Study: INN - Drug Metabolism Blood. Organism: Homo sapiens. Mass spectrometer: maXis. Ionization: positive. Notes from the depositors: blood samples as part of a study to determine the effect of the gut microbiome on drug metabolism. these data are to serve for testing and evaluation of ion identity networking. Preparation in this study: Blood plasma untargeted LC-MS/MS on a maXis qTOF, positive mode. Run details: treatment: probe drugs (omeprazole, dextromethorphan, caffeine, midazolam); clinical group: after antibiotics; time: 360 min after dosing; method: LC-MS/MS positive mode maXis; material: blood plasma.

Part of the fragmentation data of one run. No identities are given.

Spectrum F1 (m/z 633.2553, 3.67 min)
177.108[59]
191.082[57]
207.122[56]
211.119[60]
271.147[90]
287.142[55]
299.138[382]
301.111[56]
315.140[56]
427.149[92]
429.148[148]
434.290[73]
460.346[60]
633.256[999]

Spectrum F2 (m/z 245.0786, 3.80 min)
204.539[97]
206.134[89]
245.078[999]

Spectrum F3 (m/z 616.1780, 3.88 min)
159.084[84]
160.922[78]
269.939[168]
344.102[78]
472.976[94]
503.974[77]
509.195[78]
555.173[73]
556.185[78]
557.156[84]
558.167[130]
599.255[78]
614.193[77]
616.181[999]

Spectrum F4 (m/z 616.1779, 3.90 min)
128.956[53]
196.069[44]
333.198[40]
393.964[57]
399.249[44]
480.209[37]
495.099[35]
498.147[99]
557.164[107]
588.776[41]
599.222[45]
599.898[56]
600.085[38]
616.180[999]

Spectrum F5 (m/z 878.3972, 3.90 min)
255.059[30]
257.119[37]
259.134[32]
308.128[999]
309.130[395]
310.129[47]
326.133[122]
327.145[81]
476.256[30]
593.261[340]
594.267[216]
650.111[37]
767.099[31]
820.876[54]

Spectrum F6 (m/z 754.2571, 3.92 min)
286.130[359]
287.135[90]
299.140[999]
300.142[240]
331.108[103]
438.114[89]
450.115[353]
451.117[107]
452.106[79]
468.124[192]
584.258[983]
585.270[445]
736.246[80]
737.258[78]

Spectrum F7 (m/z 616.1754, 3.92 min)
133.086[27]
201.125[28]
245.073[29]
246.924[36]
286.146[36]
418.927[28]
424.420[29]
476.180[32]
498.143[44]
499.146[60]
557.160[147]
558.170[42]
614.186[72]
616.175[999]

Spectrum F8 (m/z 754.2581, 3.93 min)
273.130[80]
286.126[76]
299.105[101]
299.141[998]
300.146[173]
438.112[58]
450.118[513]
468.128[135]
469.125[86]
584.262[999]
585.272[353]
586.274[142]
736.252[145]
737.258[73]

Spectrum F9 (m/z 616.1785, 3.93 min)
174.088[38]
261.983[32]
286.145[49]
388.264[34]
455.982[68]
498.154[134]
499.153[40]
544.164[35]
557.168[216]
558.084[36]
558.164[90]
560.847[33]
614.182[97]
616.177[999]

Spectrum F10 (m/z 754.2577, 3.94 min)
117.993[129]
227.114[252]
286.130[192]
287.128[172]
299.138[864]
300.135[137]
301.154[166]
450.113[584]
469.134[172]
470.121[132]
551.280[135]
584.266[999]
585.260[369]
638.534[137]

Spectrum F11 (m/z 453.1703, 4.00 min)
216.155[55]
250.056[71]
317.159[60]
350.164[51]
350.214[68]
351.777[53]
355.261[56]
379.261[47]
381.324[51]
415.318[64]
416.138[60]
430.951[56]
435.304[66]
453.165[999]

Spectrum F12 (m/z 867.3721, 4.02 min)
80.946[28]
142.937[27]
221.143[34]
349.193[41]
437.193[108]
438.211[36]
453.169[999]
454.175[470]
455.171[68]
456.161[54]
457.174[29]
649.318[31]
666.073[33]
834.432[28]

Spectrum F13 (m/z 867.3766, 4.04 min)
200.143[53]
432.213[69]
437.202[80]
438.201[56]
453.164[999]
454.127[57]
454.168[235]
455.166[193]
531.160[84]
596.042[53]
601.904[78]
845.121[71]
861.449[80]
865.767[65]

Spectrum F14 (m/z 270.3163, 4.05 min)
138.964[110]
186.222[207]
196.148[73]
196.980[66]
197.135[71]
241.198[44]
255.091[39]
261.131[63]
270.319[999]

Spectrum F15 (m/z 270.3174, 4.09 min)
83.022[41]
141.978[47]
141.997[39]
161.008[26]
171.055[34]
176.992[27]
184.203[29]
186.213[33]
187.229[36]
207.033[33]
209.068[35]
254.250[83]
255.918[31]
270.318[999]

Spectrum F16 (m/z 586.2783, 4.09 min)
197.107[40]
252.122[58]
265.104[43]
269.148[40]
291.193[40]
299.141[999]
300.145[211]
398.826[40]
494.201[40]
546.432[49]
565.188[39]
583.250[41]
584.264[120]
584.417[46]

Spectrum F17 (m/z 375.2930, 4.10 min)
121.100[69]
149.134[65]
175.153[62]
190.907[85]
233.190[71]
253.108[64]
255.240[69]
292.843[78]
316.120[71]
330.286[83]
335.207[104]
340.282[124]
357.278[999]
358.289[182]

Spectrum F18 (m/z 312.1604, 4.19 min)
87.090[134]
93.069[151]
112.075[343]
131.051[142]
141.068[229]
169.065[636]
197.056[126]
199.075[285]
200.082[106]
227.073[815]
228.089[159]
277.228[109]
295.223[524]
312.164[999]

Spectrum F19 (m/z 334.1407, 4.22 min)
139.033[321]
178.967[330]
205.012[226]
206.117[269]
223.060[339]
255.112[269]
261.226[269]
277.170[304]
283.117[287]
301.127[764]
314.100[374]
317.048[269]
332.227[235]
334.136[999]

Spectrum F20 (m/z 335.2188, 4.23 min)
107.084[123]
139.113[132]
149.008[83]
214.956[95]
219.053[92]
221.152[86]
240.089[95]
252.897[74]
267.943[101]
289.084[86]
310.994[116]
317.253[147]
333.199[113]
335.223[999]

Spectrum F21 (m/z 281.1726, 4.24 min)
80.951[52]
125.057[67]
140.106[58]
141.129[71]
165.153[87]
167.038[44]
192.893[62]
196.166[46]
219.090[58]
221.159[66]
228.940[79]
249.917[66]
263.158[102]
281.175[999]

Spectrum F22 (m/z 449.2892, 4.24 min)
145.102[207]
159.067[129]
229.125[118]
321.165[127]
367.267[135]
368.267[124]
389.262[121]
395.289[172]
407.230[118]
413.263[172]
413.311[296]
431.288[210]
447.267[156]
449.292[999]

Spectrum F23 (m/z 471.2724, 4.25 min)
189.092[78]
204.114[174]
223.138[105]
248.098[67]
249.130[69]
250.113[85]
276.134[250]
277.145[192]
323.153[67]
328.015[74]
360.859[74]
410.857[80]
450.031[80]
471.274[999]

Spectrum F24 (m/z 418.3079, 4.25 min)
110.979[98]
147.080[84]
155.095[76]
160.117[96]
161.133[121]
194.200[91]
207.136[111]
231.069[76]
243.212[81]
261.227[79]
303.209[86]
355.258[81]
399.327[81]
418.310[999]

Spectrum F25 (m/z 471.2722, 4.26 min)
109.029[107]
125.059[85]
203.106[90]
221.105[90]
248.102[165]
276.134[293]
288.244[82]
300.773[82]
351.201[87]
355.012[92]
424.502[85]
425.693[82]
430.192[92]
471.273[999]

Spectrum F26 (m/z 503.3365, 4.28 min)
79.034[80]
198.021[63]
277.216[84]
309.079[73]
311.926[67]
318.215[91]
338.012[71]
361.267[145]
404.288[62]
424.809[105]
451.323[68]
500.284[155]
501.316[82]
503.335[999]

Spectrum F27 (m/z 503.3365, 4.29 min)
131.094[51]
133.094[71]
164.155[49]
177.163[71]
220.934[52]
223.029[57]
274.977[52]
281.170[68]
363.296[71]
367.258[68]
451.661[76]
467.291[54]
501.294[77]
503.335[999]

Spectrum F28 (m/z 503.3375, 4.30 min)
95.086[58]
131.086[51]
158.986[66]
165.127[53]
219.113[52]
220.184[66]
277.209[76]
361.275[98]
363.280[52]
399.224[53]
424.899[56]
487.196[66]
501.315[77]
503.336[999]

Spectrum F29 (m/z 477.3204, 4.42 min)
124.017[147]
223.112[112]
289.180[501]
307.194[365]
308.288[98]
339.288[702]
340.295[98]
375.187[101]
398.273[109]
401.239[98]
426.012[106]
461.322[204]
475.309[166]
477.320[999]

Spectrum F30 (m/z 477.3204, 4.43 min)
155.104[102]
285.134[77]
289.174[84]
307.187[144]
339.294[292]
358.050[100]
359.267[84]
369.187[78]
396.019[89]
429.281[85]
443.315[100]
459.229[84]
475.306[215]
477.319[999]
